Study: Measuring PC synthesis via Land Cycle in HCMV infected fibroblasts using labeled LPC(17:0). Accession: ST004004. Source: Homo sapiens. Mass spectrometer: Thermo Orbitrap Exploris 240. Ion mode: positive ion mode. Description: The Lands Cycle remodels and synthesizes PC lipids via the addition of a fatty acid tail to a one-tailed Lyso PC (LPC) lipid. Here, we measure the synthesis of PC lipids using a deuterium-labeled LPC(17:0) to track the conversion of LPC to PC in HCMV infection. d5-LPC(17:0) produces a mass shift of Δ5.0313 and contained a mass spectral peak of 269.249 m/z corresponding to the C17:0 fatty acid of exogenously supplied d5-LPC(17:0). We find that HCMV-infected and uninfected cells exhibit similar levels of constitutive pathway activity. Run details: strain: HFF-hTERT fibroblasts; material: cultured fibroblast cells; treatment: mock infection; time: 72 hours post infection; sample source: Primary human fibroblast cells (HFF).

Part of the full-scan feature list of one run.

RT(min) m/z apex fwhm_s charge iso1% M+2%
12.38 1547.376 6.9e4 3 - - -
12.40 923.745 5.5e5 6 1 80 22
12.40 930.829 2.6e5 7 - - -
12.40 765.594 2.1e5 4 1 46 -
12.40 814.743 2.1e5 5 - - -
12.40 786.711 1.4e5 4 1 80 -
12.40 877.724 1.0e5 22 - - -
12.40 917.834 9.7e4 3 - - -
12.40 677.562 8.5e4 8 - - -
12.40 1333.249 7.9e4 11 - - -
12.40 947.745 7.8e4 3 - - -
12.40 723.604 6.9e4 5 - - -
12.40 462.146 5.8e4 44 - - -
12.41 869.755 5.1e5 5 1 70 25
12.41 1338.205 1.6e5 6 1 109 50
12.41 885.729 1.3e5 5 - - -
12.41 490.316 6.1e4 10 - - -
12.43 952.832 5.1e5 7 1 57 -
12.43 715.578 4.9e5 6 1 63 10
12.43 736.696 3.9e5 6 1 71 -
12.43 1036.925 3.2e5 6 1 53 34
12.43 906.847 2.8e5 5 - - -
12.43 1376.221 1.9e5 4 1 104 58
12.43 383.367 1.4e5 9 - - -
12.43 649.589 1.3e5 5 - - -
12.43 721.659 1.3e5 6 - - -
12.43 1371.266 1.2e5 4 1 127 -
12.43 957.787 1.2e5 7 1 65 -
12.43 901.724 1.1e5 75 - - -
12.43 722.664 1.0e5 3 - - -
12.43 650.593 1.0e5 3 - - -
12.43 882.789 7.5e4 7 - - -
12.43 384.371 6.2e4 5 - - -
12.43 587.456 5.8e4 11 - - -
12.44 764.727 4.6e5 6 1 64 -
12.44 788.615 3.0e5 3 - - -
12.44 786.600 2.7e5 4 - - -
12.44 761.587 2.5e5 4 - - -
12.44 625.236 8.5e4 21 - - -
12.44 777.730 6.4e4 7 - - -
12.44 677.623 6.2e4 4 - - -
12.45 1365.225 9.2e4 3 - - -
12.45 660.614 8.6e4 212 - - -
12.45 767.592 7.8e4 7 - - -
12.45 1089.882 6.8e4 5 - - -
12.45 1364.221 6.5e4 3 - - -
12.47 940.832 1.3e5 14 1 61 -
12.47 766.580 5.8e4 6 - - -
12.49 1795.485 1.2e5 3 1 136 101
12.49 911.745 6.7e4 4 - - -
12.49 912.748 6.3e4 4 - - -
12.49 908.805 5.3e4 6 - - -
12.51 974.910 7.0e5 6 1 66 26
12.51 895.771 3.1e5 6 - - -
12.51 670.649 1.7e5 4 - - -
12.51 754.743 1.7e5 4 - - -
12.51 998.909 1.3e5 12 - - -
12.51 969.772 9.8e4 18 - - -
12.51 1053.866 8.2e4 16 - - -
12.51 918.883 5.6e4 7 - - -
12.51 1062.941 5.6e4 8 1 74 -
12.52 854.774 6.0e5 4 1 52 18
12.52 209.117 5.6e5 62 - - -
12.52 775.635 4.2e5 4 1 59 -
12.52 675.604 4.1e5 5 - - -
12.52 791.609 1.2e5 3 - - -
12.52 840.758 1.1e5 3 - - -
12.52 812.727 7.8e4 5 - - -
12.52 371.367 7.4e4 3 - - -
12.52 906.258 6.3e4 12 1 89 102
12.52 371.316 6.1e4 24 - - -
12.52 713.648 5.8e4 4 - - -
12.54 579.534 2.7e5 6 1 33 -
12.54 551.503 1.4e5 6 1 45 -
12.54 703.578 1.2e5 5 - - -
12.54 925.742 1.2e5 5 1 60 -
12.55 682.649 6.1e5 7 1 64 12
12.55 766.743 5.1e5 8 1 60 21
12.55 873.729 5.0e5 5 1 61 15
12.55 968.769 1.4e5 16 - - -
12.55 536.165 9.6e4 25 - - -
12.55 942.733 7.2e4 8 - - -
12.55 428.176 6.0e4 7 - - -
12.56 908.862 3.5e5 7 1 89 22
12.56 949.761 6.9e4 12 1 66 -
12.56 665.460 6.8e4 64 - - -
12.58 1012.925 5.3e5 11 1 73 -
12.58 916.831 3.0e5 13 1 59 -
12.58 933.787 2.4e5 13 1 75 26
12.58 978.847 1.8e5 17 1 66 -
12.58 999.913 1.4e5 7 - - -
12.58 1052.863 1.2e5 11 - - -
12.58 973.724 6.8e4 15 - - -
12.58 902.728 6.3e4 49 - - -
12.58 490.389 5.7e4 22 - - -
12.59 790.743 5.0e5 5 1 78 -
12.59 741.594 4.3e5 5 1 65 -
12.59 762.711 3.9e5 5 1 55 -
12.59 802.743 1.3e5 4 - - -
12.59 776.727 1.3e5 5 - - -
12.59 1317.115 1.3e5 15 1 108 -
12.59 1429.255 1.2e5 3 - - -
12.59 966.847 8.8e4 20 1 82 -
12.59 699.255 8.8e4 44 1 69 -
12.59 921.787 7.4e4 13 - - -
12.59 793.607 6.8e4 5 - - -
12.59 607.433 6.7e4 16 - - -
12.62 577.519 1.3e5 9 - - -
12.62 605.550 1.1e5 9 1 61 -
12.62 941.730 6.4e4 4 - - -
12.63 951.758 1.8e5 5 1 53 -
12.63 934.843 6.6e4 3 - - -
12.63 399.366 6.1e4 18 - - -
12.63 1259.961 5.8e4 5 - - -
12.63 676.556 5.6e4 13 - - -
12.65 968.749 9.2e4 5 - - -
12.65 853.724 5.4e4 6 - - -
12.66 708.665 1.6e5 7 1 59 -
12.66 713.620 1.5e5 5 1 54 -
12.67 792.759 1.3e5 4 1 54 -
12.67 565.566 8.1e4 125 - - -
12.67 1024.925 6.5e4 13 - - -
12.67 587.456 6.3e4 7 - - -
12.69 1038.941 2.0e5 11 1 66 29
12.69 959.802 1.2e5 6 1 54 -
12.69 1319.128 1.1e5 17 1 81 -
12.69 767.609 9.7e4 4 - - -
12.69 943.768 9.5e4 5 2 138 -
12.69 1536.388 7.8e4 5 1 98 -
12.69 788.727 6.8e4 3 - - -
12.70 946.878 6.4e5 7 1 69 -
12.70 830.774 5.1e5 7 1 64 20
12.70 954.847 4.7e5 12 1 68 -
12.70 925.760 3.4e5 7 1 59 18
12.70 751.635 3.2e5 7 1 68 19
12.70 1405.257 1.1e5 3 - - -
12.70 1869.503 1.0e5 4 1 118 103
12.70 684.665 8.7e4 3 - - -
12.70 415.211 7.0e4 23 - - -
12.70 603.534 6.5e4 10 - - -
12.71 740.727 5.5e5 5 1 47 -
12.71 691.578 5.4e5 5 1 48 -
12.71 712.696 4.9e5 5 1 48 12
12.71 1306.239 4.8e5 4 1 91 52
12.71 1407.359 4.8e5 4 1 98 46
12.71 1980.836 4.6e5 3 1 149 102
12.71 908.878 1.7e5 4 1 79 -
12.71 1562.403 1.6e5 5 1 131 75
12.71 1344.194 1.5e5 4 1 126 73
12.71 726.711 1.3e5 6 1 52 -
12.71 1065.882 1.2e5 4 - - -
12.71 1365.312 1.2e5 3 1 86 -
12.71 815.745 1.1e5 4 - - -
12.71 743.592 9.7e4 4 - - -
12.71 1393.343 8.1e4 4 - - -
12.71 243.211 7.7e4 6 - - -
12.71 550.217 5.8e4 7 - - -
12.73 810.790 2.3e5 5 1 63 -
12.73 1066.885 1.4e5 5 - - -
12.73 834.790 9.9e4 5 - - -
12.73 977.774 7.9e4 5 - - -
12.74 894.883 1.9e5 4 1 68 -
12.74 537.524 8.1e4 3 - - -
12.75 1354.236 6.1e5 3 1 121 57
12.75 950.910 5.5e5 4 1 79 19
12.75 1349.281 4.6e5 4 1 121 64
12.75 752.727 1.8e5 8 1 56 -
12.75 871.771 1.7e5 5 - - -
12.75 1001.929 1.1e5 19 - - -
12.75 529.414 5.8e4 49 - - -
12.77 980.863 3.1e5 35 - - -
12.77 942.847 2.0e5 11 1 71 -
12.77 723.675 1.8e5 4 - - -
12.77 786.599 1.0e5 10 - - -
12.77 1026.941 9.3e4 7 - - -
12.77 710.680 8.5e4 3 - - -
12.78 766.743 5.5e5 5 1 53 15
12.78 717.594 5.4e5 5 1 50 -
12.78 1380.252 5.0e5 3 1 106 66
12.78 738.712 4.1e5 5 1 62 -
12.78 1375.297 3.6e5 3 1 94 41
12.78 778.743 1.4e5 3 1 60 -
12.78 1091.897 1.1e5 4 1 59 -
12.78 966.826 9.6e4 5 - - -
12.78 769.607 9.1e4 5 - - -
12.80 1014.941 6.6e5 10 1 71 26
12.80 836.805 3.7e5 5 1 53 -
12.80 935.802 2.8e5 9 1 74 22
12.80 920.899 2.2e5 6 1 70 -
12.80 1000.925 1.8e5 13 - - -
12.80 841.760 1.5e5 6 1 47 -
12.80 739.636 1.3e5 4 - - -
12.80 822.753 6.3e4 16 - - -
12.80 860.805 5.6e4 4 - - -
12.80 563.540 5.5e4 4 - - -
12.81 734.680 2.4e5 5 1 54 -
12.81 818.774 1.8e5 5 1 69 -
12.81 740.639 1.2e5 3 - - -
12.81 804.758 5.4e4 9 - - -
12.81 951.776 5.4e4 9 1 88 -
